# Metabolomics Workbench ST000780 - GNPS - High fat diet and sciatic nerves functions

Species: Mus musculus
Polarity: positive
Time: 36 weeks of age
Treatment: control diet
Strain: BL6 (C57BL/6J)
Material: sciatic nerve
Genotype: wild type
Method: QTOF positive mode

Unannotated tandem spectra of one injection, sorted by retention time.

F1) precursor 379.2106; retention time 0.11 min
Ion m/z, Rel. Int.
318.9951, 12
280.0971, 15
258.9626, 18
258.9423, 10
257.0023, 14
256.9669, 24
214.9536, 100
196.9409, 15
172.9419, 10
149.0239, 20

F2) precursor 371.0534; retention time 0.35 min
Ion m/z, Rel. Int.
328.9946, 7
268.2501, 100
195.0282, 88
116.9614, 59
59.0601, 16

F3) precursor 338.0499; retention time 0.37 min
Ion m/z, Rel. Int.
285.0671, 7
285.0468, 11
232.0362, 9
230.0452, 5
194.0700, 6
179.0401, 95
177.0439, 100
90.0621, 9
88.0652, 11
71.0384, 19

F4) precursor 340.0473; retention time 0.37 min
Ion m/z, Rel. Int.
340.0441, 5
287.0447, 5
234.0372, 5
181.0366, 25
179.0396, 100
177.0431, 37
176.0661, 15
88.0633, 19
73.0363, 7
71.0387, 10

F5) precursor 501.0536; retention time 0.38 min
Ion m/z, Rel. Int.
418.8797, 41
411.7541, 43
409.7488, 59
402.7186, 53
320.7168, 60
270.8280, 98
268.8306, 61
262.7582, 35
114.8934, 64
112.8956, 100

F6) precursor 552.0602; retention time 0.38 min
Ion m/z, Rel. Int.
516.2318, 35
476.1624, 34
372.0217, 59
318.7180, 34
208.0170, 30
207.9920, 70
201.9290, 46
192.0095, 29
114.8962, 100
112.8954, 62

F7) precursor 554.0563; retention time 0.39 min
Ion m/z, Rel. Int.
455.7660, 45
320.7141, 59
291.9861, 48
270.8312, 58
246.7912, 59
241.9992, 57
201.9360, 79
193.9934, 98
136.9446, 66
112.8953, 100

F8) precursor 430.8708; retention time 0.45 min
Ion m/z, Rel. Int.
430.8697, 9
332.8941, 72
234.9172, 100
136.9404, 96

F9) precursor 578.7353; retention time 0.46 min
Ion m/z, Rel. Int.
480.9235, 100
480.7595, 54
398.9222, 45
316.9213, 91
308.8497, 40
300.9449, 71
234.9178, 44
218.9442, 68
136.9398, 89
112.8965, 27

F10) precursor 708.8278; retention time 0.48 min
Ion m/z, Rel. Int.
610.8472, 100
528.8346, 19
512.9186, 22
512.8767, 79
414.8973, 31
332.8982, 92
316.9197, 51
234.9170, 57
218.9442, 20
136.9389, 25

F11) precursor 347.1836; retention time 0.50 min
Ion m/z, Rel. Int.
347.1827, 65
287.0777, 75
249.0295, 3
166.9511, 2
136.9411, 3
120.9667, 100

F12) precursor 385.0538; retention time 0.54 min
Ion m/z, Rel. Int.
385.0524, 100
343.1183, 5
325.0324, 30
325.0178, 5
311.1389, 5
303.0545, 46
287.0940, 15
213.0519, 6
136.9415, 35
119.9272, 6

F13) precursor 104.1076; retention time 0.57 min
Ion m/z, Rel. Int.
104.1090, 100
60.0834, 43
59.0770, 1
58.0674, 21
57.8906, 1
56.0495, 2

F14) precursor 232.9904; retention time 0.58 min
Ion m/z, Rel. Int.
232.9905, 100
216.0927, 7
191.0007, 4
151.1246, 2
146.8827, 2

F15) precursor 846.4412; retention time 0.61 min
Ion m/z, Rel. Int.
846.4386, 17
432.2373, 44
415.2109, 100
281.1388, 7
135.0811, 3
119.0864, 12

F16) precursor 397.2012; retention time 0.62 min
Ion m/z, Rel. Int.
397.1986, 100
380.3241, 7
263.1263, 7
256.9648, 7
250.0785, 6
216.9563, 6
199.1092, 5
150.0264, 10
149.0264, 11
119.0852, 75

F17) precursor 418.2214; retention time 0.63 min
Ion m/z, Rel. Int.
418.2188, 100
401.2448, 5
383.2774, 12
339.2264, 4
256.9677, 13
136.0859, 5
121.0914, 17
120.0893, 53
119.0862, 59
105.0719, 5

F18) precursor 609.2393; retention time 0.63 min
Ion m/z, Rel. Int.
609.2382, 30
195.0362, 100
116.9678, 10

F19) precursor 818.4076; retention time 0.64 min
Ion m/z, Rel. Int.
818.4053, 17
453.1615, 2
432.2379, 42
415.2100, 100
404.2693, 4
404.2040, 13
387.1795, 20
281.1372, 5
135.0799, 5
119.0857, 10

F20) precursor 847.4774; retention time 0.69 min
Ion m/z, Rel. Int.
433.2416, 46
432.2374, 46
416.2151, 99
415.2110, 100
282.1408, 4
281.1386, 8
135.0812, 5
120.0896, 4
119.0867, 17

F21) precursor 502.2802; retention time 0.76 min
Ion m/z, Rel. Int.
502.2796, 100
500.6828, 1
415.2112, 28
397.1993, 1
295.1204, 1
281.1375, 3
135.0808, 3
119.0862, 14
88.0775, 32
70.0674, 1

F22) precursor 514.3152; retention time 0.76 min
Ion m/z, Rel. Int.
514.3149, 100
512.6784, 1
415.2115, 35
281.1389, 4
135.0806, 5
119.0865, 20
100.1138, 45
83.0871, 4
55.0573, 1

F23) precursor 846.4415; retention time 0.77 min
Ion m/z, Rel. Int.
846.4395, 11
432.2381, 32
415.2110, 100
281.1386, 6
135.0813, 3
119.0867, 10

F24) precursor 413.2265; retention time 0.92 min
Ion m/z, Rel. Int.
353.0343, 8
311.0187, 14
293.0045, 100
279.1231, 25
250.9943, 12
232.9837, 89
148.8898, 9
146.8763, 8
133.0661, 48
115.0766, 84

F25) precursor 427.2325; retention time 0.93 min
Ion m/z, Rel. Int.
427.2325, 100
410.3171, 18
339.2293, 4
324.3242, 4
307.1921, 6
298.1373, 5
297.1299, 3
195.0349, 6
133.0846, 6
59.0633, 35

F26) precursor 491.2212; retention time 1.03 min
Ion m/z, Rel. Int.
432.2345, 86
432.2129, 36
431.1696, 21
430.9953, 32
406.2254, 31
377.3245, 70
337.2720, 67
195.0348, 100
104.1175, 21
59.0625, 90

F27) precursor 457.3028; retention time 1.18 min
Ion m/z, Rel. Int.
457.3020, 100
399.3243, 1
399.2492, 12
396.9835, 1
337.2136, 1
299.1602, 2
199.0720, 2
59.0632, 42

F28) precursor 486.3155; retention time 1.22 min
Ion m/z, Rel. Int.
399.2496, 100
299.1624, 24
199.0710, 12
88.0768, 9

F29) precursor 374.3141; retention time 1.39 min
Ion m/z, Rel. Int.
374.3133, 34
357.1095, 4
356.2883, 100
339.2815, 7
315.2391, 4
315.1991, 8
282.2470, 6
281.2438, 5
255.2307, 29
57.0713, 3

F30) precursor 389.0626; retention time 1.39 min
Ion m/z, Rel. Int.
389.0621, 6
371.0541, 18
195.0357, 100
152.9899, 3
134.9788, 4
116.9683, 28

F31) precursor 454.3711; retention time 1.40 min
Ion m/z, Rel. Int.
454.3714, 100
437.3471, 41
437.2483, 5
436.2832, 5
313.2650, 5
283.1749, 60
177.1130, 7
149.0218, 11
133.0857, 13
89.0614, 8

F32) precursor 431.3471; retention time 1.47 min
Ion m/z, Rel. Int.
431.3499, 100
371.2655, 5
311.2396, 2
293.1998, 2
269.1969, 2
251.1833, 2
237.0828, 14
195.0350, 11
116.9685, 3
59.0629, 71

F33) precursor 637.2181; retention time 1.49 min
Ion m/z, Rel. Int.
637.2164, 100
620.4307, 7
533.1918, 2
517.3754, 1
517.3481, 2
493.2952, 2
349.1561, 1
293.2346, 1
292.2415, 1
59.0622, 17

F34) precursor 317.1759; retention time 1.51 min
Ion m/z, Rel. Int.
317.1781, 100
282.2530, 5
274.9674, 3
256.9630, 18
196.9554, 4
196.9193, 6
193.0748, 3
153.0233, 3
98.9752, 6
67.0586, 4

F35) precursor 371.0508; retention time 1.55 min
Ion m/z, Rel. Int.
371.0483, 78
353.0406, 20
329.0104, 28
328.9920, 18
227.1233, 26
195.0352, 100
184.8573, 15
165.0929, 14
116.9703, 30
59.0633, 54

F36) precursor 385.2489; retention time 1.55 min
Ion m/z, Rel. Int.
385.2505, 58
326.2075, 2
289.9266, 2
267.1663, 2
59.0626, 100

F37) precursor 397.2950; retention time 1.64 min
Ion m/z, Rel. Int.
397.2908, 100
380.2155, 12
379.3243, 8
337.2256, 9
293.2957, 16
277.1996, 4
271.1560, 13
150.0261, 11
149.0234, 11
71.0858, 4

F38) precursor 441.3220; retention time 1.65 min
Ion m/z, Rel. Int.
441.3171, 100
382.1718, 21
380.9922, 9
380.9633, 13
315.1825, 39
165.0896, 8
121.0669, 8
71.0899, 14
67.0569, 9
59.0604, 14

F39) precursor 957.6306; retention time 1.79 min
Ion m/z, Rel. Int.
957.6222, 34
502.2952, 3
502.2724, 3
496.3362, 100
480.3069, 4
478.2847, 3
477.2692, 5
401.3413, 5
400.3383, 12
184.0711, 3

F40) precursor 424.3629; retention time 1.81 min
Ion m/z, Rel. Int.
424.3573, 89
407.3360, 49
239.1494, 100
230.2457, 3
195.1222, 3
177.1133, 7
149.0252, 2
133.0857, 27
89.0605, 17
85.0288, 3

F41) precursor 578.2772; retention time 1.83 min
Ion m/z, Rel. Int.
578.2758, 16
518.3208, 4
518.2531, 100
475.2064, 13
457.2017, 95
444.1927, 3
184.0718, 3

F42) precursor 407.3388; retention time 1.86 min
Ion m/z, Rel. Int.
390.3097, 11
347.2836, 9
347.1854, 100
325.2102, 13
298.0833, 12
281.0522, 8
239.1476, 16
224.0631, 18
149.0228, 13
133.0860, 8

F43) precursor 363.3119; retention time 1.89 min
Ion m/z, Rel. Int.
321.2318, 14
303.2184, 100
251.0438, 70
242.9838, 12
195.1233, 49
133.0891, 19
116.9677, 16
107.0746, 10
89.0618, 25
59.0644, 16

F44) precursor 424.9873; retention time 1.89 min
Ion m/z, Rel. Int.
408.3439, 28
407.3368, 62
260.9913, 7
240.1426, 17
239.1481, 100
195.0362, 6
133.0881, 28
89.0737, 5
89.0609, 12
85.0318, 5

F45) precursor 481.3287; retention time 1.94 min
Ion m/z, Rel. Int.
463.3017, 33
420.2583, 7
340.2936, 100
339.2899, 15
309.2993, 9
266.2557, 2

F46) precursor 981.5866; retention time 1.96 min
Ion m/z, Rel. Int.
981.5825, 94
502.2907, 100
500.6882, 2
459.2479, 17
441.2368, 4

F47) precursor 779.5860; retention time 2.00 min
Ion m/z, Rel. Int.
779.5871, 24
480.3095, 100
462.2982, 12
426.3569, 5
419.2623, 2
339.2894, 20
282.2773, 2

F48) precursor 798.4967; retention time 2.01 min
Ion m/z, Rel. Int.
798.4918, 81
737.4607, 6
737.4388, 9
544.3320, 6
518.3220, 21
518.2549, 100
475.2071, 9
457.2308, 3
457.2015, 64
282.2800, 3

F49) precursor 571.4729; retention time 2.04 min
Ion m/z, Rel. Int.
554.4324, 25
372.2292, 100
371.2277, 76
327.2004, 6
221.1383, 5
178.1159, 7
177.1117, 17
134.0894, 8
133.0860, 34
89.0608, 17

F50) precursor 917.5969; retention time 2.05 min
Ion m/z, Rel. Int.
917.5931, 100
532.3243, 2
480.3077, 92
462.3028, 15
438.2997, 27
339.2892, 16

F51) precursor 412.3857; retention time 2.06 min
Ion m/z, Rel. Int.
412.3870, 100
352.3136, 11
352.0397, 10
293.0010, 13
232.9803, 17
218.0216, 8
217.0187, 11
149.0226, 5
100.1130, 21
59.0632, 93

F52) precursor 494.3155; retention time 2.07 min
Ion m/z, Rel. Int.
494.3177, 17
300.2884, 3
282.2780, 5
195.0361, 100
134.9782, 2
116.9694, 12

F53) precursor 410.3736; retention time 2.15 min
Ion m/z, Rel. Int.
410.3719, 100
393.3181, 2
393.2242, 9
352.3241, 1
279.1583, 3
261.1494, 1
167.0332, 6
149.0229, 19
71.0870, 1
59.0624, 59

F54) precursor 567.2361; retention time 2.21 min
Ion m/z, Rel. Int.
567.2374, 100
509.3739, 13
509.2883, 1
508.3844, 2
508.3606, 1
507.2525, 7
446.1979, 1
195.0318, 2
104.1083, 1
59.0631, 24

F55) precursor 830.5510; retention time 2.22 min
Ion m/z, Rel. Int.
830.5546, 100
769.4386, 3
548.2961, 2
532.3309, 2
531.2692, 8
490.1894, 1
464.3036, 1
300.2899, 22
282.2780, 43
252.2696, 1

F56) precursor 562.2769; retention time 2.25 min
Ion m/z, Rel. Int.
562.2809, 24
502.2593, 100
459.2182, 13
441.2070, 90
236.0015, 2
161.9622, 3
119.0843, 3

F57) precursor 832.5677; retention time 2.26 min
Ion m/z, Rel. Int.
832.5691, 100
553.2616, 1
531.2763, 6
531.2537, 1
397.1925, 1
302.3050, 41
284.2953, 11
266.2853, 1
263.1238, 1
119.0853, 1

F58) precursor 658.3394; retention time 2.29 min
Ion m/z, Rel. Int.
658.3380, 96
464.3110, 56
459.2797, 7
446.3010, 6
310.3093, 4
302.3026, 3
292.2977, 3
195.0350, 100
134.9774, 3
116.9684, 10

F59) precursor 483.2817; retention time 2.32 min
Ion m/z, Rel. Int.
464.3043, 20
459.2189, 36
446.3057, 9
441.2002, 9
425.3113, 28
401.2676, 22
342.3071, 100
341.3079, 14
195.0355, 22
192.9555, 9

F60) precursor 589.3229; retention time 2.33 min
Ion m/z, Rel. Int.
589.3268, 100
587.4594, 1
531.2708, 1
395.2312, 1
59.0627, 14
